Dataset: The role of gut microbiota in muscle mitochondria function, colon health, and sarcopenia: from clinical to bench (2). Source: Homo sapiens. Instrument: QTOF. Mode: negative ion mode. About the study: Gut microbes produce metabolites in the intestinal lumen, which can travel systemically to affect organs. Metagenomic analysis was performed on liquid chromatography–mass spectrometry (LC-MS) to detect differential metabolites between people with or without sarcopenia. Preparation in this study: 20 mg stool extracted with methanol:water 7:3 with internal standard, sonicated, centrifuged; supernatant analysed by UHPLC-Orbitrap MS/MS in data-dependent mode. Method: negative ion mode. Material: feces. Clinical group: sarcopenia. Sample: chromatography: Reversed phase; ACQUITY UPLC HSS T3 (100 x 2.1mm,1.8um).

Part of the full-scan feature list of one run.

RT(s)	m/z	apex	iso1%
582	160.936	2.8e2	-
583	457.292	3.9e2	-
584	560.190	8.0e2	-
584	212.910	5.2e2	-
584	555.297	1.5e3	30
584	773.566	7.7e2	56
585	460.266	1.4e3	30
585	515.207	5.2e2	-
585	433.247	5.5e2	-
585	162.914	3.4e2	-
585	542.324	3.1e2	-
586	786.838	3.1e2	-
587	234.819	1.1e3	-
588	347.280	8.2e2	-
588	213.185	3.3e2	-
588	253.794	5.4e2	-
588	59.015	3.5e2	-
588	265.147	2.6e2	-
589	381.261	1.1e3	-
589	323.235	7.1e2	-
590	359.214	2.8e2	-
590	357.216	8.7e2	-
590	599.523	4.7e2	-
590	462.096	3.9e2	-
591	621.505	1.7e3	30
591	97.932	9.5e2	-
591	439.175	5.1e2	-
591	460.098	5.4e2	-
591	101.925	5.0e2	-
591	162.914	3.3e2	-
591	82.954	2.7e2	-
593	103.977	8.6e2	-
593	612.893	4.0e2	-
593	160.936	3.3e2	-
593	236.816	4.0e2	-
593	119.948	2.7e2	-
594	225.185	5.3e2	-
595	141.017	4.7e2	-
595	323.235	4.3e2	-
595	433.294	7.2e2	-
595	347.279	5.4e2	-
596	496.289	4.7e2	-
596	375.287	3.8e2	-
597	59.014	4.2e2	-
599	155.865	9.9e2	-
600	227.201	5.9e2	-
601	257.157	6.1e2	-
601	225.185	5.7e2	-
601	59.015	3.6e2	-
602	101.002	3.0e2	-
602	786.840	2.8e2	-
602	541.318	1.0e3	-
602	297.152	5.0e2	-
602	271.226	4.3e2	-
602	174.967	2.8e2	-
603	265.147	8.4e2	-
603	256.845	2.8e2	-
605	379.246	9.8e2	-
605	335.217	8.7e2	-
605	382.220	9.4e2	-
606	612.893	3.3e2	-
606	199.850	3.3e2	-
606	355.201	3.2e2	-
606	433.216	3.1e2	-
607	213.186	1.1e3	-
608	983.989	3.3e2	-
608	542.322	3.6e2	-
609	271.227	1.2e3	-
609	439.245	3.5e2	-
610	199.850	2.8e2	-
611	249.962	4.4e2	-
612	101.925	3.3e2	-
612	461.362	6.8e2	-
612	59.015	3.2e2	-
612	157.863	2.9e2	-
613	251.200	7.2e2	-
613	375.274	6.9e2	-
613	351.229	6.2e2	-
613	497.338	4.3e2	-
613	513.332	3.8e2	-
613	365.268	3.7e2	-
613	540.351	8.8e2	-
613	201.906	5.7e2	-
614	155.865	1.3e3	-
614	253.793	1.1e3	-
614	174.839	3.3e2	-
614	153.868	1.7e3	-
614	255.790	7.3e2	-
614	254.793	3.6e2	-
614	209.949	2.9e2	-
615	481.297	4.4e2	-
616	227.201	3.1e2	-
616	217.854	2.8e2	-
619	983.989	2.9e2	-
620	174.967	3.1e2	-
624	453.194	6.3e2	-
624	59.015	1.6e3	-
624	301.216	8.8e2	-
624	337.250	5.7e2	-
624	96.959	3.2e2	-
